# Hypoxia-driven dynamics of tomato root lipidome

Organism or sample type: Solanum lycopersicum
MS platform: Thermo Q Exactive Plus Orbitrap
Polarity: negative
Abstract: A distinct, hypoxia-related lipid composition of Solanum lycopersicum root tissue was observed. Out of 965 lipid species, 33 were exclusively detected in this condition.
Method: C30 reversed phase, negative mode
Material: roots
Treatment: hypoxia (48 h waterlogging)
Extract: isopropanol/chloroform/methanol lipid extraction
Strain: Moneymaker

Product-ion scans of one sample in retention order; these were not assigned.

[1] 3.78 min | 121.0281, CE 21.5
[
53.9574: 16
71.0276: 28
71.0316: 54
85.0363: 18
94.0283: 39
121.0281: 999
]

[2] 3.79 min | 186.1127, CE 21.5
[
57.9741: 31
106.0987: 22
125.0957: 585
127.8886: 32
127.9897: 26
139.8882: 29
142.0943: 33
142.8968: 56
158.8926: 59
172.7859: 25
186.1126: 999
]

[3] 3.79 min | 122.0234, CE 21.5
[
60.8556: 55
69.5139: 59
69.6006: 821
91.6102: 54
94.0284: 367
97.2703: 53
99.2989: 57
122.0236: 999
]

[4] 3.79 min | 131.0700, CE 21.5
[
85.0643: 130
87.0436: 316
99.9242: 426
113.9248: 999
131.0700: 204
]

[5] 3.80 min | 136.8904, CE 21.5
[
92.9192: 12
93.0331: 80
136.8904: 999
]

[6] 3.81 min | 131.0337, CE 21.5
[
85.0642: 118
87.0436: 228
98.9377: 67
99.9242: 351
110.0952: 42
113.0231: 47
113.9248: 999
131.0337: 114
]

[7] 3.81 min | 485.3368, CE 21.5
[
58.9492: 53
70.0817: 448
190.2115: 41
196.0371: 64
205.2080: 43
219.1145: 43
229.1110: 45
241.9160: 39
288.2927: 986
472.1421: 50
485.3385: 999
]

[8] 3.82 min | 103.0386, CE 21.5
[
57.0331: 497
99.9241: 339
100.9246: 999
103.0384: 508
]

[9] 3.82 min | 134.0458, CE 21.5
[
101.9321: 45
116.9194: 999
117.9173: 153
117.9246: 27
134.0459: 257
]

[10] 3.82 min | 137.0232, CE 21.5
[
62.9117: 163
93.0333: 958
99.9243: 223
108.0202: 304
137.0231: 999
]

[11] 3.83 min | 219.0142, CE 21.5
[
129.0181: 999
]

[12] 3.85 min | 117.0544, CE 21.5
[
69.9238: 169
99.9243: 999
100.9244: 201
]
